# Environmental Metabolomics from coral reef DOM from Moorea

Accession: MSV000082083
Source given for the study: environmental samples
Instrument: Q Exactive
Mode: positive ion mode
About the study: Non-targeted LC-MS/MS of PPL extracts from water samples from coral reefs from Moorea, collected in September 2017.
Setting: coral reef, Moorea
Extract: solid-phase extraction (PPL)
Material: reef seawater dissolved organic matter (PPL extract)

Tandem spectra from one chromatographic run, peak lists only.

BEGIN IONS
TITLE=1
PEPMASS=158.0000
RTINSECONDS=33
78.997 7
97.008 44
106.992 40
111.968 4
125.003 100
END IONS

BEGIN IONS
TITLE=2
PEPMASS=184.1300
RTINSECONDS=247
98.096 22
114.091 31
126.091 100
184.133 40
END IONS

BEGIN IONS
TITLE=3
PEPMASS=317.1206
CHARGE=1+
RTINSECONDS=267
81.070 5
86.097 7
93.070 4
95.085 3
99.044 3
107.086 4
109.065 3
119.085 3
120.081 4
121.065 3
145.101 3
271.134 3
299.136 4
317.120 100
END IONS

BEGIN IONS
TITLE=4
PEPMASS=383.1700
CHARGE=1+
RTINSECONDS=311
145.101 68
161.096 65
203.106 70
231.102 65
241.123 69
259.133 69
273.147 72
287.128 86
301.143 100
319.154 96
347.150 98
348.151 75
365.161 99
366.161 80
END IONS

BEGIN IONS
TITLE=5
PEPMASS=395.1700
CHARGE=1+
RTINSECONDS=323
86.096 43
215.107 45
229.122 48
243.138 38
257.117 41
271.133 53
285.148 48
299.127 53
313.143 61
317.139 64
331.158 60
359.150 70
377.161 73
395.171 100
END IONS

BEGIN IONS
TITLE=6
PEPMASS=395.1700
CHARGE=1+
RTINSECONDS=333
211.112 39
215.107 37
225.128 35
229.122 41
271.133 50
285.149 43
289.144 32
299.128 45
313.143 50
317.139 41
331.154 64
359.150 56
377.160 71
395.171 100
END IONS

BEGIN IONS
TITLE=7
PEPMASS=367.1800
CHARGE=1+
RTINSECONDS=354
109.065 51
157.101 52
173.096 52
215.107 52
229.123 65
243.138 55
271.133 57
285.149 58
289.144 59
303.123 53
303.159 84
331.154 85
349.165 100
367.175 87
END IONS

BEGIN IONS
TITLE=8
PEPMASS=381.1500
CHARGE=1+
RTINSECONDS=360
157.101 33
171.117 34
173.096 34
229.123 37
243.138 33
271.133 34
289.144 34
303.123 33
317.138 57
317.175 35
345.170 39
363.143 49
363.181 47
381.150 100
END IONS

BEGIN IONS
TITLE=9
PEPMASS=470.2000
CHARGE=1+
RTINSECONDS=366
99.044 75
329.139 50
343.154 51
357.134 60
357.170 53
375.142 68
389.157 86
403.132 54
407.168 60
417.145 64
417.193 49
421.144 46
435.157 100
447.346 51
END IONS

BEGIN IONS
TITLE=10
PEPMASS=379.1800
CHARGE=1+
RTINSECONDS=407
171.117 24
173.097 23
199.112 23
241.123 24
255.137 25
269.153 23
273.149 21
297.148 21
301.143 38
315.159 35
333.170 30
343.154 34
361.165 43
379.175 100
END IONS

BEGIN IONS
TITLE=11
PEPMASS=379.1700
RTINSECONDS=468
93.070 24
95.086 23
105.070 27
109.065 23
119.086 24
171.117 22
173.096 23
213.128 26
241.123 23
301.143 30
315.158 25
347.149 26
361.164 28
379.172 100
END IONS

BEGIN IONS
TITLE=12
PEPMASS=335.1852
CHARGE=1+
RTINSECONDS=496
81.070 8
107.086 8
119.086 8
133.101 8
157.101 8
171.117 8
257.154 10
271.168 9
289.179 9
299.163 8
303.158 8
317.174 13
317.210 8
335.188 100
END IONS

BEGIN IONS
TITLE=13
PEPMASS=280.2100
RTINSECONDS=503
201.046 7
202.050 14
219.057 51
220.060 100
END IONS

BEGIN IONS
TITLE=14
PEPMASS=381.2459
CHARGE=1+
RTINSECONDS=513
79.054 15
81.070 25
93.070 24
95.086 21
105.070 17
107.086 21
109.065 16
121.065 17
121.101 19
133.101 19
177.127 16
241.175 16
363.275 26
381.241 100
END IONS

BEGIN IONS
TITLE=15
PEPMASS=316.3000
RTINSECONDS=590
85.101 9
88.076 49
106.086 100
298.310 5
END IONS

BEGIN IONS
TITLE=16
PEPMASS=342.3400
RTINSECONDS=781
118.086 83
342.337 100
END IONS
